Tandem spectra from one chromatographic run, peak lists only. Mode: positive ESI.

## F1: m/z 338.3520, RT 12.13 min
83.090 -> 100
93.074 -> 97
81.073 -> 97
79.060 -> 68
95.090 -> 68
135.123 -> 59
107.089 -> 55
97.068 -> 50
121.106 -> 50
69.073 -> 49
83.054 -> 48
97.105 -> 48
91.056 -> 35
111.124 -> 34
109.105 -> 30
233.151 -> 26
55.060 -> 24
77.043 -> 24
105.078 -> 23
111.086 -> 21
123.125 -> 21
114.086 -> 20
84.093 -> 20
86.064 -> 20
149.135 -> 19
163.152 -> 18
67.060 -> 17
98.074 -> 16

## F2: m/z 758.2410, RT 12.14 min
281.060 -> 100
341.028 -> 41
147.071 -> 33
221.092 -> 26
149.051 -> 18
326.976 -> 17
282.060 -> 16
207.040 -> 12
342.027 -> 11
267.008 -> 9
415.047 -> 9
283.059 -> 8
355.080 -> 6
73.051 -> 5
324.999 -> 5
343.026 -> 5
327.977 -> 5
265.029 -> 4
222.092 -> 3
299.071 -> 3
209.023 -> 3
359.037 -> 3
223.084 -> 3
208.041 -> 2
148.071 -> 2
268.991 -> 2
225.051 -> 2

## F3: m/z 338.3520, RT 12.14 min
83.090 -> 100
95.091 -> 82
79.057 -> 66
121.106 -> 48
69.073 -> 45
135.124 -> 42
93.075 -> 41
149.137 -> 40
97.104 -> 31
296.932 -> 29
81.073 -> 29
107.087 -> 26
86.063 -> 22
97.069 -> 21
111.121 -> 17
153.127 -> 15
109.109 -> 15
67.059 -> 15
100.081 -> 14
77.045 -> 14
105.075 -> 14
91.056 -> 13
111.086 -> 12
84.091 -> 9
85.103 -> 9
123.119 -> 9
121.089 -> 9
139.117 -> 9

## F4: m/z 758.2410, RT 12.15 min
281.060 -> 100
341.027 -> 46
147.071 -> 33
221.091 -> 28
326.976 -> 19
282.061 -> 18
149.050 -> 18
207.040 -> 12
267.008 -> 10
342.028 -> 10
415.049 -> 7
324.994 -> 7
73.051 -> 7
355.081 -> 7
283.056 -> 5
327.977 -> 5
343.026 -> 4
265.030 -> 4
299.072 -> 4
222.093 -> 4
268.989 -> 4
416.049 -> 4
148.073 -> 3
225.050 -> 3
356.081 -> 2
328.975 -> 2
209.020 -> 2
417.045 -> 2

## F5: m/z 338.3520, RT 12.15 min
97.105 -> 100
95.090 -> 92
83.090 -> 82
81.076 -> 80
69.075 -> 66
125.102 -> 63
79.057 -> 59
107.091 -> 56
121.106 -> 51
109.104 -> 49
91.058 -> 42
93.074 -> 41
97.071 -> 31
86.062 -> 28
111.085 -> 26
71.072 -> 22
111.124 -> 21
153.134 -> 21
248.997 -> 21
67.060 -> 20
82.076 -> 18
105.079 -> 18
99.085 -> 16
195.068 -> 15
72.086 -> 14
109.112 -> 14
210.017 -> 13
122.109 -> 13

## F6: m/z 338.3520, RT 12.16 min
93.074 -> 100
95.089 -> 85
79.058 -> 56
83.089 -> 54
97.106 -> 52
81.074 -> 48
111.086 -> 43
121.104 -> 41
109.106 -> 39
69.073 -> 39
135.121 -> 35
128.112 -> 32
97.065 -> 23
149.137 -> 23
114.095 -> 22
107.091 -> 20
77.042 -> 18
67.058 -> 18
125.104 -> 18
86.103 -> 17
100.081 -> 15
86.063 -> 13
124.121 -> 13
55.059 -> 10
249.998 -> 10
91.059 -> 10
222.977 -> 10
265.163 -> 9

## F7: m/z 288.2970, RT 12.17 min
88.080 -> 100
288.301 -> 70
106.091 -> 41
70.070 -> 39
71.090 -> 23
270.293 -> 17
85.106 -> 13
252.960 -> 13
206.998 -> 12
248.997 -> 12
71.071 -> 9
136.106 -> 6
118.063 -> 6
102.092 -> 5
137.111 -> 5
187.098 -> 4
203.011 -> 4
139.043 -> 4
133.017 -> 4
138.959 -> 4
110.100 -> 4
151.064 -> 4
242.254 -> 4
107.096 -> 4
131.957 -> 4
86.916 -> 3
194.961 -> 3
247.015 -> 3

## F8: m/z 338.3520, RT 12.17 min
93.074 -> 100
107.089 -> 88
69.074 -> 87
83.091 -> 82
79.058 -> 66
97.105 -> 54
81.073 -> 53
91.059 -> 41
121.111 -> 41
95.092 -> 40
77.043 -> 39
97.069 -> 38
95.082 -> 38
111.123 -> 32
86.101 -> 29
135.125 -> 28
100.081 -> 23
119.093 -> 21
111.088 -> 20
114.097 -> 19
94.076 -> 18
85.106 -> 18
71.091 -> 15
128.111 -> 15
215.094 -> 13
149.138 -> 13
125.101 -> 12
79.051 -> 12

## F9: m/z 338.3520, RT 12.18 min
81.074 -> 100
97.106 -> 87
69.074 -> 81
83.090 -> 81
93.073 -> 80
95.089 -> 79
121.105 -> 70
135.120 -> 60
107.089 -> 54
97.071 -> 43
109.106 -> 30
91.060 -> 29
114.095 -> 26
186.186 -> 23
71.084 -> 22
111.088 -> 22
79.059 -> 19
108.087 -> 19
100.081 -> 18
85.109 -> 18
125.102 -> 18
77.042 -> 17
248.992 -> 14
82.081 -> 14
281.059 -> 13
83.053 -> 12
111.123 -> 12
136.127 -> 12

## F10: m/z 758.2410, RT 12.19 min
281.059 -> 100
341.028 -> 48
147.071 -> 35
221.092 -> 31
326.975 -> 23
149.050 -> 20
282.060 -> 17
207.039 -> 14
267.007 -> 11
342.027 -> 9
283.058 -> 7
355.080 -> 7
324.996 -> 7
415.047 -> 7
73.051 -> 7
343.024 -> 6
222.092 -> 5
327.975 -> 4
265.029 -> 4
209.020 -> 4
225.051 -> 4
148.072 -> 3
268.994 -> 3
299.071 -> 3
359.040 -> 2
268.009 -> 2
416.048 -> 2
223.086 -> 2

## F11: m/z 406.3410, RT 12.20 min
79.051 -> 100
247.162 -> 98
105.034 -> 90
123.120 -> 90
224.999 -> 82
346.276 -> 78
125.094 -> 76
145.102 -> 73
320.007 -> 73
214.163 -> 57
225.111 -> 57
152.010 -> 53
184.214 -> 53
236.004 -> 53
211.101 -> 51
217.100 -> 51
128.109 -> 49
208.053 -> 49
157.097 -> 47
240.278 -> 47
133.104 -> 45
95.094 -> 43
107.084 -> 43
145.115 -> 43
176.086 -> 43
183.117 -> 43
227.197 -> 43
257.267 -> 43

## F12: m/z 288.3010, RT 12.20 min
88.080 -> 100
106.090 -> 72
288.300 -> 44
70.070 -> 32
178.972 -> 26
250.978 -> 22
205.019 -> 16
252.961 -> 15
222.942 -> 12
179.002 -> 9
147.115 -> 9
244.270 -> 8
194.979 -> 8
203.011 -> 7
270.281 -> 7
165.075 -> 6
108.012 -> 6
71.095 -> 5
196.983 -> 5
150.075 -> 5
227.266 -> 5
175.990 -> 4
203.140 -> 4
191.990 -> 4
255.947 -> 4
89.079 -> 4
129.955 -> 4
136.095 -> 4
